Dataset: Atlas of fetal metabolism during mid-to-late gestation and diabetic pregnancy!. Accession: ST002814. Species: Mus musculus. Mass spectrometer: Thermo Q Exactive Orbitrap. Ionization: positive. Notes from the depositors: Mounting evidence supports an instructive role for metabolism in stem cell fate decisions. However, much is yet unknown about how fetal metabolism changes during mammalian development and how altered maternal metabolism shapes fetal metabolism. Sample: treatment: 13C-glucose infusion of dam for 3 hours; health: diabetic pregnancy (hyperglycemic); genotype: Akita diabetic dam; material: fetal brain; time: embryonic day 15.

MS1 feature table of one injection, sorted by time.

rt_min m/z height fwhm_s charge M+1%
1.37 590.359 1.8e6 12 1 38
1.37 532.354 1.4e6 12 - -
1.37 518.338 6.6e5 12 1 28
1.42 504.323 5.2e7 14 1 31
1.42 654.331 6.3e6 14 1 35
1.42 487.296 1.5e6 12 1 26
1.42 836.542 1.2e6 14 1 46
1.42 904.589 6.8e5 17 1 61
1.42 801.550 4.0e5 14 - -
1.42 637.303 4.0e5 14 - -
1.42 812.543 3.8e5 12 - -
1.42 774.541 3.4e5 24 - -
1.42 72.703 3.4e5 14 - -
1.42 884.542 3.2e5 21 1 83
1.42 672.341 2.9e5 14 - -
1.42 990.612 2.8e5 12 - -
1.42 973.585 2.5e5 12 - -
1.47 808.583 4.9e6 21 1 49
1.47 806.568 3.8e6 21 1 55
1.47 804.552 1.5e6 21 1 55
1.47 832.583 1.4e6 21 1 61
1.47 638.336 1.2e6 17 1 35
1.47 764.520 8.9e5 14 1 39
1.47 748.526 7.0e5 21 1 48
1.47 680.480 4.2e5 17 1 52
1.47 902.577 4.2e5 24 1 74
1.47 794.604 3.9e5 23 1 33
1.47 792.551 3.7e5 21 1 55
1.47 790.535 3.2e5 21 1 65
1.47 740.521 3.2e5 17 - -
1.47 724.526 2.8e5 23 1 49
1.47 441.787 2.7e5 21 - -
1.47 389.253 2.7e5 11 3 94
1.47 750.540 2.7e5 29 1 71
1.47 536.165 2.7e5 9 - -
1.47 854.568 2.6e5 21 1 66
1.47 89.842 2.3e5 18 - -
1.52 732.552 2.1e7 23 1 43
1.52 760.583 1.6e7 26 1 52
1.52 758.568 1.0e7 23 1 45
1.52 782.568 8.1e6 23 1 49
1.52 730.536 6.3e6 23 1 44
1.52 706.536 5.4e6 26 1 44
1.52 704.521 4.5e6 23 1 46
1.52 502.315 3.9e6 21 1 33
1.52 768.568 3.7e6 18 1 56
1.52 786.599 3.2e6 26 1 44
1.52 780.552 3.1e6 21 1 51
1.52 810.598 2.7e6 23 1 48
1.52 756.552 1.8e6 23 1 46
1.52 310.310 1.7e6 26 1 17
1.52 282.407 1.7e6 18 - -
1.52 282.156 1.5e6 23 1 31
1.52 81.394 1.2e6 23 - -
1.52 728.521 1.2e6 23 1 39
1.52 754.537 1.1e6 23 1 51
1.52 834.598 1.1e6 21 1 56
1.52 918.576 9.1e5 21 1 62
1.52 678.505 8.6e5 23 1 39
1.52 84.509 8.5e5 23 - -
1.52 466.175 5.9e5 18 - -
1.52 312.325 5.6e5 29 1 19
1.52 468.190 5.5e5 20 1 39
1.52 778.537 5.4e5 21 1 65
1.52 84.285 5.3e5 23 - -
1.52 485.289 5.1e5 26 1 45
1.52 81.506 4.9e5 23 - -
1.52 327.336 4.9e5 60 1 27
1.52 384.771 4.7e5 18 2 47
1.52 702.505 4.4e5 26 1 67
1.52 338.341 4.2e5 29 - -
1.52 86.951 4.2e5 21 - -
1.52 830.568 4.2e5 21 1 50
1.52 293.190 3.9e5 20 - -
1.52 84.620 3.9e5 21 - -
1.52 81.170 3.4e5 21 - -
1.52 766.555 3.4e5 23 - -
1.52 419.315 2.8e5 82 - -
1.52 391.283 2.8e5 26 - -
1.52 718.537 2.7e5 23 - -
1.52 78.279 2.7e5 20 - -
1.52 78.503 2.6e5 23 - -
1.52 299.257 2.5e5 18 - -
1.52 726.506 2.4e5 21 - -
1.52 84.396 2.3e5 23 - -
1.52 87.063 2.3e5 23 - -
1.52 746.568 2.2e5 32 - -
1.57 284.294 1.2e7 32 1 19
1.57 282.231 1.8e6 12 - -
1.57 591.581 1.5e6 23 1 54
1.57 593.597 9.7e5 20 1 32
1.57 452.321 7.9e5 20 1 26
1.57 563.415 4.7e5 18 - -
1.57 282.304 4.6e5 29 - -
1.57 280.216 4.5e5 23 - -
1.57 438.378 3.8e5 20 - -
1.57 351.243 3.8e5 21 - -
1.57 619.612 3.6e5 20 1 47
1.57 394.352 3.6e5 23 - -
1.57 153.091 3.3e5 29 - -
1.57 482.404 3.1e5 18 - -
1.57 451.163 3.0e5 20 - -
1.57 408.368 3.0e5 20 - -
1.57 718.573 2.8e5 23 - -
1.57 72.044 2.6e5 15 - -
1.57 71.085 2.4e5 20 - -
1.57 396.310 2.2e5 26 - -
1.62 282.278 3.3e8 32 1 20
1.62 563.550 1.4e8 23 1 40
1.62 561.534 2.9e7 23 1 42
1.62 299.305 1.8e7 32 1 21
1.62 565.565 1.5e7 23 1 38
1.62 297.289 1.2e7 26 1 20
1.62 559.519 2.4e6 23 1 37
1.62 535.519 2.1e6 26 1 37
1.62 265.252 2.0e6 32 1 19
1.62 170.117 9.4e5 26 - -
1.62 387.192 9.1e5 26 1 26
1.62 243.182 9.1e5 21 2 25
1.62 347.289 6.6e5 29 - -
1.62 280.315 6.2e5 26 - -
1.62 280.140 5.9e5 29 - -
1.62 611.534 4.3e5 20 1 47
1.62 301.321 4.2e5 32 - -
1.62 247.242 4.2e5 29 - -
1.62 279.159 4.1e5 26 - -
1.62 703.573 3.5e5 26 1 44
1.62 323.305 3.4e5 23 - -
1.62 444.331 3.2e5 18 - -
1.62 746.604 3.2e5 26 1 69
1.62 140.886 3.1e5 23 - -
1.62 184.169 2.9e5 26 - -
1.62 400.305 2.9e5 20 - -
1.62 350.326 2.8e5 26 - -
1.62 246.152 2.6e5 18 - -
1.62 199.169 2.6e5 26 - -
1.62 380.336 2.4e5 23 - -
1.62 280.283 2.3e5 18 - -
1.67 280.263 8.8e7 26 1 19
1.67 537.534 1.9e7 26 1 39
1.67 256.263 1.8e7 32 1 17
1.67 404.206 7.0e6 21 1 23
1.67 278.247 4.8e6 23 1 18
1.67 263.236 3.0e6 26 1 21
1.67 298.273 2.8e6 26 1 19
1.67 296.258 2.0e6 23 1 19
1.67 387.179 1.9e6 23 1 31
1.67 282.223 1.6e6 26 1 21
1.67 404.219 1.2e6 23 1 28
1.67 316.320 9.6e5 26 1 23
1.67 282.299 8.5e5 23 - -
1.67 304.260 7.9e5 42 1 20
1.67 188.128 6.7e5 26 - -
1.67 245.226 5.9e5 23 - -
1.67 70.569 5.8e5 32 - -
1.67 325.320 5.1e5 32 - -
1.67 282.253 4.5e5 32 - -
1.67 273.290 3.6e5 26 - -
1.67 403.174 3.5e5 18 - -
1.67 295.273 3.1e5 23 - -
1.67 526.291 2.8e5 24 - -
1.67 668.462 2.6e5 23 - -
1.67 568.583 2.3e5 26 - -
1.72 316.284 1.7e6 21 1 19
1.72 228.232 1.4e6 30 1 23
1.72 509.503 1.4e6 23 1 30
1.72 294.242 9.6e5 26 1 21
1.72 200.201 9.6e5 21 - -
1.72 314.268 8.8e5 24 1 14
1.72 282.336 7.8e5 27 - -
1.72 219.187 7.0e5 21 - -
1.72 481.472 6.4e5 21 1 28
1.72 280.389 5.6e5 20 - -
1.72 282.248 5.4e5 32 - -
1.72 280.210 5.3e5 26 - -
1.72 419.169 5.0e5 21 1 37
1.72 283.410 4.1e5 20 - -
1.72 292.226 4.0e5 24 - -
1.72 420.201 3.9e5 21 - -
1.72 191.164 3.5e5 27 - -
1.72 276.232 3.4e5 24 - -
1.72 436.196 3.4e5 18 - -
1.72 282.347 3.3e5 24 - -
1.72 142.122 3.1e5 42 - -
1.72 198.185 3.1e5 26 - -
1.72 544.339 3.1e5 21 - -
1.72 270.242 3.0e5 21 - -
1.72 310.237 3.0e5 24 - -
1.72 83.085 2.7e5 21 - -
1.72 283.117 2.7e5 24 - -
1.72 182.154 2.4e5 30 - -
1.76 163.133 4.7e6 17 1 8
1.76 288.289 4.3e6 27 1 16
1.76 180.159 1.4e6 17 - -
1.76 524.370 1.2e6 27 1 30
1.76 282.400 1.1e6 35 - -
1.76 511.519 8.5e5 26 1 36
1.76 312.252 6.0e5 24 - -
1.76 292.239 3.8e5 21 - -
1.76 251.185 2.7e5 14 - -
1.76 520.339 2.5e5 21 - -
1.76 502.293 2.4e5 18 - -
1.76 426.357 2.3e5 21 - -
1.76 469.174 2.3e5 11 - -
1.81 258.279 7.3e6 21 1 18
1.81 496.339 5.5e6 24 1 27
1.81 522.354 8.8e5 27 1 32
1.81 186.149 5.2e5 14 - -
1.81 227.164 4.7e5 18 - -
1.81 494.323 4.5e5 21 1 26
1.81 264.208 4.3e5 18 - -
1.81 400.341 3.6e5 24 - -
1.81 330.263 3.0e5 26 - -
1.81 302.245 2.7e5 42 - -
1.81 328.248 2.4e5 24 - -
1.81 244.191 2.4e5 12 - -
1.86 230.247 1.6e7 18 1 14
1.86 172.133 2.6e6 35 1 10
1.86 135.101 1.4e6 12 1 10
1.86 212.164 5.0e5 21 - -
1.86 468.308 3.3e5 20 - -
1.86 155.106 2.8e5 33 - -
1.86 149.117 2.6e5 18 - -
1.86 372.310 2.2e5 18 - -
1.91 241.191 2.5e6 15 1 12
1.91 229.191 1.0e6 15 - -
1.91 300.201 7.8e5 15 - -
1.91 190.144 6.1e5 12 - -
1.91 344.227 3.9e5 12 - -
1.91 165.112 3.8e5 12 - -
1.91 182.138 2.7e5 12 - -
1.91 170.154 2.3e5 35 - -
1.91 301.284 2.2e5 12 - -
1.91 193.143 2.2e5 15 - -
1.96 302.195 6.8e5 9 - -
1.96 152.128 6.7e5 18 - -
1.96 282.323 5.0e5 36 - -
1.96 215.175 4.3e5 9 - -
2.01 192.159 1.0e8 12 1 10
2.01 201.159 5.2e7 9 1 11
2.01 256.130 4.9e6 12 1 8
2.01 184.133 3.7e6 9 - -
2.01 174.149 1.7e6 12 - -
2.01 256.175 8.9e5 9 - -
2.01 156.138 8.5e5 12 - -
2.01 239.138 6.5e5 155 1 17
2.01 143.106 6.5e5 16 - -
2.01 202.143 5.6e5 15 - -
2.01 223.141 4.9e5 9 - -
2.01 185.117 4.9e5 12 - -
2.01 167.106 4.8e5 12 - -
2.01 443.232 4.5e5 18 1 31
2.01 88.075 3.2e5 15 - -
2.01 200.145 2.9e5 16 - -
2.01 193.156 2.7e5 9 - -
2.01 242.174 2.5e5 12 - -
2.01 139.111 2.5e5 12 - -
2.01 176.074 2.4e5 9 - -
2.06 247.166 1.3e6 16 1 14
2.06 114.091 3.0e5 31 - -
2.11 104.071 1.4e6 162 - -
2.11 385.341 5.2e5 31 - -
2.11 313.320 3.2e5 70 1 23
2.11 342.310 3.1e5 49 1 23
2.22 198.052 1.7e6 22 1 5
2.22 181.026 1.0e6 22 1 6
2.22 192.069 3.5e5 45 - -
2.22 222.052 2.6e5 22 - -
2.27 190.107 4.1e5 146 1 9
2.27 208.154 2.2e5 32 - -
2.32 298.096 2.7e6 32 1 13
2.42 148.042 1.2e6 45 1 6
2.53 144.982 3.6e5 38 - -
2.59 123.055 7.9e6 26 1 6
2.64 246.169 3.7e5 54 - -
2.69 153.066 2.2e6 32 1 8
2.75 146.027 5.3e5 45 1 7
2.75 250.093 2.5e5 35 1 12
2.80 234.077 6.6e5 186 - -
2.96 168.065 3.7e5 32 1 9
3.07 232.154 2.2e6 48 1 16
3.28 220.117 1.7e7 51 - -
3.28 242.099 1.7e6 44 1 10
3.43 268.103 9.2e5 38 1 11
3.43 134.027 8.4e5 38 1 5
3.48 221.121 1.7e6 51 - -
3.48 258.108 3.7e5 35 1 12
3.48 323.180 2.7e5 47 1 14
3.48 202.107 2.5e5 51 1 10
3.65 132.065 1.1e6 25 1 8
3.65 114.055 2.5e5 13 - -
3.70 136.062 1.3e6 32 1 6
3.70 168.032 3.1e5 35 1 5
3.80 218.138 1.3e6 45 - -
3.80 219.142 3.5e5 45 1 26
3.86 114.066 5.7e6 32 1 5
3.86 166.073 5.3e5 41 1 10
3.91 166.028 2.3e5 26 1 8
3.96 166.086 3.4e7 26 1 10
3.96 120.081 3.8e6 26 1 8
3.96 158.117 1.7e6 38 1 8
3.96 377.173 4.8e5 26 1 18
3.96 331.164 2.3e5 19 1 29
4.02 241.154 4.2e5 113 1 13
4.02 226.082 3.1e5 32 1 10
4.02 166.064 2.6e5 19 1 8
4.02 166.031 2.2e5 26 1 9
4.07 298.114 3.6e5 44 1 13
4.18 137.081 9.2e5 22 1 5
4.18 154.107 3.3e5 22 1 6
4.23 302.124 1.1e6 16 1 16
4.34 137.046 1.4e7 25 1 7
4.34 88.076 7.8e5 19 1 4
4.34 240.108 6.9e5 38 1 10
4.34 262.164 2.9e5 41 1 13
4.39 228.097 4.6e5 35 1 13
4.39 343.189 3.8e5 44 1 14
4.39 112.051 2.3e5 19 - -
4.44 132.102 3.6e7 41 1 0
4.44 144.102 5.0e6 31 1 7
4.44 268.140 4.2e6 31 1 12
4.44 133.105 2.6e6 41 1 2
4.44 86.097 1.1e6 28 1 6
4.44 209.092 1.1e6 28 1 9
4.44 219.097 8.9e5 28 1 17
4.50 162.076 1.7e6 25 1 14
4.50 204.047 2.4e5 38 1 10
4.55 159.027 6.9e5 38 1 7
4.55 175.001 2.4e5 31 1 8
4.60 204.115 3.3e5 19 1 13
4.60 132.086 3.0e5 19 1 9
4.65 204.123 4.8e7 34 1 13
4.65 121.072 4.7e6 25 1 6
4.65 132.085 3.6e5 28 1 7
4.65 132.142 3.5e5 31 1 7
4.70 204.155 3.9e5 28 1 8
4.70 132.119 3.5e5 31 1 6
4.70 204.043 2.9e5 16 1 12
4.70 204.133 2.5e5 38 1 15
4.70 132.097 2.2e5 41 - -
4.75 118.101 6.3e5 13 1 6
4.75 118.081 3.7e5 16 1 16
4.81 118.072 7.9e5 19 1 5
4.81 286.096 6.4e5 19 1 13
4.81 118.120 6.0e5 31 1 6
4.86 118.086 7.8e7 31 1 5
4.86 150.058 2.4e7 28 1 0
4.86 133.032 1.8e6 19 1 6
4.86 189.087 6.8e5 34 1 10
4.86 119.083 2.8e5 28 1 8
4.91 248.149 2.0e6 34 1 15
4.91 151.061 1.4e6 28 1 2
4.91 269.087 5.5e5 31 1 15
4.91 118.082 4.2e5 18 - -
4.91 361.145 2.9e5 34 - -
4.91 104.053 2.8e5 28 1 7
4.91 291.069 2.6e5 22 1 13
4.96 118.073 4.7e5 28 - -
4.96 227.079 4.1e5 18 1 10
5.01 133.032 1.2e6 12 1 8
5.01 118.053 5.2e5 34 - -
5.06 205.097 9.2e6 25 1 12
5.06 188.070 3.4e6 25 1 11
5.06 409.186 4.7e5 18 1 23
5.06 473.177 3.1e5 21 1 23
5.06 146.060 2.3e5 28 1 9
5.11 148.060 5.1e5 31 1 7
5.11 416.184 4.3e5 25 1 19
5.17 157.060 4.4e5 25 1 7
5.22 138.055 6.5e6 28 1 7
5.22 405.141 1.3e6 19 1 17
5.22 350.102 8.9e5 15 1 12
5.22 332.146 7.2e5 19 1 11
5.22 315.157 2.7e5 37 1 14
5.27 201.052 7.0e6 25 1 6
5.27 223.034 1.1e6 28 1 5
5.27 304.115 5.7e5 19 1 9
5.27 194.048 5.0e5 25 1 9
5.27 401.096 4.8e5 19 1 10
5.27 423.078 4.7e5 22 1 11
5.27 218.078 4.4e5 22 1 5
5.27 434.121 3.0e5 28 1 16
5.32 134.117 9.5e5 31 1 6
5.32 444.137 8.1e5 15 1 17
5.38 148.097 2.0e6 25 1 6
5.38 455.179 3.5e5 25 1 20
5.43 244.092 6.1e6 28 1 9
5.43 104.071 2.0e6 46 1 4
5.43 112.051 1.8e6 28 1 5
5.43 487.177 1.7e6 22 1 21
5.43 318.130 1.0e6 18 1 10
5.43 175.071 3.8e5 22 1 9
5.48 72.081 7.1e5 12 1 6
5.48 330.130 6.2e5 15 1 10
5.48 329.173 3.8e5 25 1 12
5.58 72.081 8.6e5 13 1 5
5.58 373.171 5.2e5 19 1 16
5.58 173.092 3.9e5 25 1 9
5.58 118.072 3.1e5 19 1 5
5.58 130.069 2.6e5 13 - -
